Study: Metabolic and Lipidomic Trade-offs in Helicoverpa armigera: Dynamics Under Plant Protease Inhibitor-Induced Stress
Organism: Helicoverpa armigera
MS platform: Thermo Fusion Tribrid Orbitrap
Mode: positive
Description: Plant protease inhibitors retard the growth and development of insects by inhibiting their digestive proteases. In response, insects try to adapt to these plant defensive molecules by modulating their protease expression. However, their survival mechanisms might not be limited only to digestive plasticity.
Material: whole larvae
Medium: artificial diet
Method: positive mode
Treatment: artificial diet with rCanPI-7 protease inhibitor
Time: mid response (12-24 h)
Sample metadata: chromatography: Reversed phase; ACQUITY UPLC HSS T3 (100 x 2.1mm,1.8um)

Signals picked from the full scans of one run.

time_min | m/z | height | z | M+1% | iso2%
15.68 | 1005.807 | 2.8e5 | 1 | 45 | -
15.68 | 1129.012 | 2.4e5 | 1 | 76 | -
15.68 | 932.794 | 1.9e5 | - | - | -
15.68 | 979.788 | 1.5e5 | 1 | 70 | -
15.68 | 997.897 | 1.5e5 | - | - | -
15.68 | 958.807 | 1.3e5 | - | - | -
15.68 | 429.373 | 1.1e5 | - | - | -
15.68 | 226.711 | 9.7e4 | - | - | -
15.68 | 394.353 | 7.8e4 | - | - | -
15.68 | 887.794 | 7.7e4 | - | - | -
15.68 | 233.469 | 7.0e4 | - | - | -
15.68 | 800.655 | 6.9e4 | - | - | -
15.68 | 845.745 | 5.2e4 | - | - | -
15.68 | 239.973 | 4.8e4 | - | - | -
15.71 | 233.215 | 1.5e5 | - | - | -
15.71 | 996.897 | 1.3e5 | - | - | -
15.71 | 233.218 | 1.0e5 | - | - | -
15.71 | 1031.824 | 1.0e5 | 1 | 88 | -
15.71 | 239.718 | 9.4e4 | - | - | -
15.71 | 1044.929 | 9.0e4 | - | - | -
15.71 | 1096.961 | 8.4e4 | 1 | 74 | -
15.71 | 233.465 | 8.3e4 | - | - | -
15.71 | 1073.797 | 7.4e4 | - | - | -
15.71 | 239.969 | 7.1e4 | - | - | -
15.71 | 226.962 | 4.7e4 | - | - | -
15.71 | 483.409 | 4.5e4 | - | - | -
15.74 | 1089.016 | 1.7e5 | 1 | 56 | -
15.74 | 1006.934 | 1.4e5 | - | - | -
15.74 | 937.879 | 1.0e5 | - | - | -
15.74 | 1186.000 | 8.0e4 | - | - | -
15.74 | 452.395 | 7.8e4 | - | - | -
15.74 | 924.473 | 7.5e4 | - | - | -
15.74 | 736.764 | 6.2e4 | - | - | -
15.74 | 1115.033 | 5.3e4 | - | - | -
15.74 | 802.670 | 4.1e4 | - | - | -
15.78 | 1070.944 | 8.7e4 | - | - | -
15.78 | 858.696 | 7.7e4 | - | - | -
15.78 | 1021.795 | 7.4e4 | - | - | -
15.78 | 1116.036 | 6.2e4 | - | - | -
15.78 | 893.797 | 5.1e4 | - | - | -
15.78 | 246.223 | 4.6e4 | - | - | -
15.81 | 1059.975 | 9.1e4 | - | - | -
15.81 | 1057.840 | 8.0e4 | - | - | -
15.81 | 467.803 | 5.8e4 | - | - | -
15.84 | 989.852 | 1.2e6 | 1 | 62 | -
15.84 | 925.822 | 6.2e5 | 1 | 70 | -
15.84 | 927.779 | 1.4e5 | 1 | 55 | -
15.84 | 1033.959 | 9.4e4 | - | - | -
15.84 | 385.351 | 5.8e4 | - | - | -
15.87 | 951.837 | 1.0e6 | 1 | 65 | 20
15.87 | 977.852 | 8.6e5 | 1 | 75 | -
15.87 | 895.854 | 4.1e5 | 1 | 31 | -
15.87 | 832.813 | 2.8e5 | 1 | 65 | -
15.87 | 1157.043 | 2.5e5 | 1 | 69 | 36
15.87 | 953.796 | 2.3e5 | 1 | 54 | -
15.87 | 1183.058 | 1.6e5 | 1 | 113 | 53
15.87 | 950.895 | 1.4e5 | - | - | -
15.87 | 1131.026 | 1.3e5 | 1 | 68 | -
15.87 | 858.829 | 1.3e5 | 1 | 73 | -
15.87 | 979.814 | 1.3e5 | 1 | 65 | -
15.87 | 976.910 | 1.2e5 | - | - | -
15.87 | 1025.928 | 8.4e4 | - | - | -
15.87 | 967.812 | 6.8e4 | - | - | -
15.87 | 571.462 | 4.6e4 | - | - | -
15.87 | 859.701 | 4.2e4 | - | - | -
15.90 | 1003.869 | 1.5e5 | - | - | -
15.90 | 694.651 | 1.2e5 | - | - | -
15.90 | 1161.998 | 5.6e4 | - | - | -
15.90 | 1188.014 | 5.6e4 | - | - | -
15.93 | 916.871 | 2.8e5 | 1 | 84 | -
15.93 | 890.856 | 2.6e5 | 1 | 72 | 25
15.93 | 339.345 | 1.4e5 | - | - | -
15.93 | 864.840 | 7.3e4 | 1 | 87 | -
15.93 | 853.728 | 4.6e4 | - | - | -
15.96 | 353.233 | 1.2e5 | - | - | -
15.96 | 1072.962 | 6.4e4 | - | - | -
15.96 | 265.180 | 4.5e4 | - | - | -
15.99 | 955.813 | 1.7e5 | - | - | -
15.99 | 961.956 | 1.5e5 | - | - | -
15.99 | 986.973 | 1.3e5 | - | - | -
15.99 | 935.939 | 1.2e5 | - | - | -
15.99 | 316.212 | 8.6e4 | - | - | -
15.99 | 1023.812 | 8.0e4 | 1 | 66 | -
15.99 | 512.417 | 7.5e4 | - | - | -
15.99 | 233.719 | 6.9e4 | - | - | -
15.99 | 493.436 | 4.5e4 | - | - | -
15.99 | 240.477 | 4.3e4 | - | - | -
15.99 | 419.316 | 4.2e4 | - | - | -
15.99 | 821.744 | 4.2e4 | - | - | -
16.02 | 910.873 | 4.6e5 | 1 | 25 | -
16.02 | 1033.839 | 1.5e5 | 1 | 87 | -
16.02 | 1038.945 | 1.4e5 | 1 | 89 | 48
16.02 | 1059.856 | 1.3e5 | 1 | 51 | -
16.02 | 1098.975 | 1.1e5 | 1 | 68 | -
16.02 | 240.222 | 1.1e5 | - | - | -
16.02 | 240.473 | 8.0e4 | - | - | -
16.02 | 1124.992 | 6.7e4 | - | - | -
16.02 | 240.226 | 6.4e4 | - | - | -
16.02 | 1101.828 | 5.9e4 | - | - | -
16.02 | 246.726 | 5.6e4 | - | - | -
16.02 | 336.326 | 4.2e4 | - | - | -
16.02 | 246.977 | 4.1e4 | - | - | -
16.05 | 383.331 | 5.0e4 | - | - | -
16.08 | 1017.884 | 3.2e5 | 1 | 66 | -
16.08 | 981.827 | 2.5e5 | 1 | 88 | -
16.08 | 956.816 | 1.1e5 | - | - | -
16.08 | 987.976 | 8.3e4 | - | - | -
16.11 | 1007.845 | 1.8e5 | 1 | 72 | -
16.11 | 860.845 | 1.3e5 | 1 | 63 | -
16.11 | 1133.044 | 5.6e4 | 1 | 71 | -
16.14 | 1186.079 | 6.8e4 | - | - | -
16.14 | 1061.989 | 4.2e4 | - | - | -
16.17 | 979.868 | 9.6e5 | 1 | 67 | -
16.17 | 953.853 | 8.0e5 | 1 | 67 | 23
16.17 | 923.885 | 5.1e5 | 1 | 32 | 9
16.17 | 664.458 | 3.0e5 | - | - | -
16.17 | 1005.884 | 2.9e5 | 1 | 81 | -
16.17 | 391.285 | 1.5e5 | - | - | -
16.17 | 482.406 | 1.2e5 | - | - | -
16.17 | 927.838 | 1.2e5 | - | - | -
16.17 | 969.828 | 8.4e4 | 1 | 52 | -
16.17 | 377.327 | 5.9e4 | - | - | -
16.17 | 538.540 | 5.0e4 | - | - | -
16.20 | 1026.945 | 2.6e5 | 1 | 95 | -
16.20 | 428.385 | 1.6e5 | - | - | -
16.20 | 371.316 | 5.0e4 | - | - | -
16.23 | 918.885 | 8.9e4 | 1 | 74 | -
16.23 | 892.871 | 5.8e4 | - | - | -
16.23 | 1160.064 | 5.4e4 | - | - | -
16.23 | 1031.900 | 4.7e4 | - | - | -
16.29 | 1061.871 | 6.2e4 | 1 | 81 | -
16.33 | 938.904 | 2.7e5 | 1 | 24 | -
16.33 | 1009.858 | 2.2e5 | 1 | 77 | -
16.33 | 1100.991 | 5.5e4 | 1 | 87 | -
16.36 | 1019.900 | 6.9e5 | 1 | 67 | -
16.36 | 983.843 | 2.6e5 | 1 | 59 | 29
16.36 | 942.856 | 1.4e5 | 1 | 42 | -
16.36 | 1035.854 | 5.6e4 | - | - | -
16.36 | 1067.977 | 5.4e4 | - | - | -
16.39 | 1040.960 | 6.8e5 | 1 | 81 | -
16.39 | 1045.916 | 1.4e5 | 1 | 83 | -
16.39 | 665.462 | 8.7e4 | - | - | -
16.39 | 392.288 | 4.6e4 | - | - | -
16.42 | 276.196 | 6.1e4 | - | - | -
16.42 | 884.712 | 4.7e4 | - | - | -
16.42 | 437.876 | 4.6e4 | - | - | -
16.45 | 862.860 | 7.8e5 | 1 | 58 | 19
16.45 | 888.877 | 4.9e4 | 1 | 77 | -
16.48 | 1002.944 | 1.1e6 | 1 | 76 | -
16.48 | 1007.899 | 3.2e5 | 1 | 69 | -
16.48 | 1028.960 | 2.8e5 | 1 | 84 | -
16.48 | 880.747 | 2.2e5 | - | - | -
16.48 | 861.775 | 4.7e4 | - | - | -
16.48 | 400.828 | 4.1e4 | - | - | -
16.51 | 981.884 | 4.6e5 | 1 | 55 | 21
16.51 | 903.743 | 2.1e5 | - | - | -
16.51 | 905.759 | 2.1e5 | - | - | -
16.51 | 1054.976 | 2.0e5 | 1 | 72 | -
16.51 | 878.731 | 1.4e5 | - | - | -
16.51 | 1033.915 | 7.3e4 | 1 | 72 | -
16.51 | 548.505 | 4.7e4 | - | - | -
16.51 | 997.858 | 4.2e4 | - | - | -
16.51 | 856.746 | 4.1e4 | - | - | -
16.54 | 1066.953 | 1.9e5 | 1 | 72 | 25
16.54 | 901.727 | 8.9e4 | 1 | 55 | -
16.54 | 1071.909 | 6.5e4 | 1 | 92 | -
16.54 | 517.437 | 5.9e4 | 1 | 43 | -
16.54 | 606.788 | 5.0e4 | - | - | -
16.54 | 1059.931 | 4.4e4 | 1 | 84 | -
16.54 | 536.803 | 4.3e4 | - | - | -
16.63 | 1095.008 | 5.4e4 | 1 | 86 | -
16.63 | 1195.127 | 4.4e4 | 1 | 94 | -
16.66 | 872.712 | 8.7e5 | 1 | 52 | -
16.66 | 995.899 | 8.2e5 | 1 | 72 | 23
16.66 | 1021.915 | 6.8e5 | 1 | 67 | -
16.66 | 1047.931 | 2.2e5 | 1 | 79 | -
16.66 | 1011.875 | 9.7e4 | 1 | 85 | 32
16.66 | 566.571 | 7.3e4 | - | - | -
16.66 | 1037.890 | 5.1e4 | 1 | 73 | -
16.69 | 1042.976 | 7.7e5 | 1 | 83 | -
16.72 | 1068.991 | 2.3e5 | 1 | 70 | -
16.72 | 1073.947 | 4.2e4 | 1 | 92 | -
16.76 | 874.720 | 1.3e5 | 1 | 25 | -
16.76 | 674.775 | 4.6e4 | - | - | -
16.82 | 1004.960 | 4.8e5 | 1 | 65 | 28
16.82 | 1030.976 | 3.3e5 | 1 | 70 | -
16.82 | 1056.991 | 2.4e5 | 1 | 79 | -
16.82 | 1083.007 | 2.3e5 | 1 | 84 | -
16.82 | 890.892 | 1.6e5 | 1 | 65 | 26
16.82 | 1009.915 | 1.4e5 | 1 | 74 | 35
16.82 | 1061.947 | 6.5e4 | 1 | 61 | -
16.82 | 254.173 | 4.2e4 | - | - | -
16.85 | 1035.931 | 8.8e4 | 1 | 74 | -
16.85 | 1087.962 | 7.8e4 | 1 | 80 | -
16.85 | 853.728 | 6.2e4 | - | - | -
16.85 | 672.778 | 4.7e4 | - | - | -
16.85 | 342.869 | 4.6e4 | - | - | -
16.85 | 604.791 | 4.4e4 | - | - | -
16.97 | 1097.023 | 1.7e5 | 1 | 75 | -
16.97 | 412.854 | 8.2e4 | - | - | -
17.03 | 1018.975 | 7.5e5 | 1 | 70 | 28
17.03 | 1023.931 | 2.0e5 | 1 | 70 | 34
17.03 | 750.795 | 1.2e5 | - | - | -
17.03 | 593.599 | 6.0e4 | - | - | -
17.03 | 846.697 | 5.7e4 | - | - | -
17.03 | 740.766 | 5.1e4 | - | - | -
17.03 | 433.257 | 4.4e4 | - | - | -
17.06 | 1044.991 | 4.2e5 | 1 | 75 | 32
17.06 | 406.330 | 3.4e5 | 1 | 27 | -
17.06 | 1071.007 | 2.5e5 | 1 | 76 | -
17.06 | 1049.947 | 1.5e5 | 1 | 72 | 29
17.06 | 478.844 | 9.1e4 | - | - | -
17.06 | 899.732 | 8.3e4 | - | - | -
17.06 | 540.448 | 6.0e4 | - | - | -
17.06 | 480.841 | 5.7e4 | - | - | -
17.09 | 708.496 | 7.4e4 | - | - | -
17.09 | 1075.963 | 6.4e4 | 1 | 81 | -
17.12 | 1101.978 | 5.0e4 | 1 | 82 | -
17.15 | 1085.023 | 2.2e5 | 1 | 76 | 37
17.18 | 1032.991 | 1.2e5 | 1 | 78 | 30
17.18 | 616.816 | 8.5e4 | - | - | -
17.18 | 1089.978 | 7.3e4 | 1 | 77 | 29
17.18 | 485.291 | 6.1e4 | - | - | -
17.18 | 742.763 | 4.7e4 | - | - | -
17.22 | 1059.007 | 2.9e5 | 1 | 73 | 33
17.22 | 1111.039 | 2.5e5 | 1 | 77 | 28
17.22 | 1063.962 | 9.3e4 | 1 | 86 | 23
17.22 | 548.829 | 6.9e4 | - | - | -
17.22 | 808.755 | 4.4e4 | - | - | -
17.22 | 946.726 | 4.2e4 | - | - | -
17.25 | 1066.954 | 2.1e5 | 1 | 87 | 34
17.25 | 1099.038 | 1.6e5 | 1 | 77 | 35
17.25 | 707.493 | 1.5e5 | - | - | -
17.25 | 898.729 | 1.4e5 | - | - | -
17.25 | 413.267 | 1.4e5 | - | - | -
17.25 | 614.820 | 1.2e5 | - | - | -
17.25 | 410.857 | 1.2e5 | - | - | -
17.25 | 1115.994 | 6.6e4 | 1 | 78 | -
17.25 | 1103.994 | 5.5e4 | 1 | 63 | -
17.28 | 1125.054 | 7.4e4 | 1 | 90 | 37
17.28 | 1071.910 | 4.7e4 | 1 | 101 | -
17.32 | 565.568 | 1.6e5 | - | - | -
17.32 | 685.437 | 1.3e5 | 1 | 52 | -
17.32 | 537.536 | 1.2e5 | - | - | -
17.32 | 546.832 | 1.1e5 | - | - | -
17.32 | 684.804 | 7.6e4 | - | - | -
17.32 | 944.729 | 4.5e4 | - | - | -
17.35 | 810.751 | 4.7e4 | - | - | -
17.38 | 682.807 | 1.3e5 | - | - | -
17.38 | 818.782 | 1.1e5 | - | - | -
17.38 | 876.743 | 4.5e4 | - | - | -
17.38 | 469.329 | 4.3e4 | - | - | -
17.41 | 1073.022 | 1.3e5 | 1 | 72 | 31
17.41 | 752.792 | 8.4e4 | - | - | -
17.41 | 820.779 | 7.3e4 | - | - | -
17.41 | 1158.720 | 6.1e4 | - | - | -
17.41 | 1014.714 | 4.2e4 | - | - | -
17.47 | 1048.011 | 7.2e4 | 1 | 37 | -
17.53 | 888.767 | 7.8e4 | - | - | -
17.56 | 886.769 | 9.6e4 | - | - | -
17.56 | 954.758 | 9.3e4 | 1 | 34 | 81
17.56 | 1022.745 | 9.2e4 | - | - | -
17.56 | 1024.742 | 5.4e4 | - | - | -
17.56 | 858.790 | 4.4e4 | - | - | -
17.56 | 823.797 | 4.1e4 | - | - | -
17.59 | 587.550 | 4.4e4 | - | - | -
17.59 | 790.802 | 4.3e4 | - | - | -
17.62 | 621.394 | 1.1e5 | - | - | -
17.62 | 643.408 | 8.6e4 | - | - | -
17.62 | 1090.733 | 8.2e4 | 1 | 35 | 57
17.62 | 599.883 | 8.2e4 | 2 | 43 | -
17.62 | 1160.718 | 4.8e4 | - | - | -
17.65 | 665.421 | 6.8e4 | - | - | -
17.68 | 862.806 | 9.1e4 | - | - | -
17.68 | 794.818 | 7.4e4 | - | - | -
17.68 | 1028.757 | 4.4e4 | - | - | -
17.68 | 687.433 | 4.4e4 | 2 | 71 | -
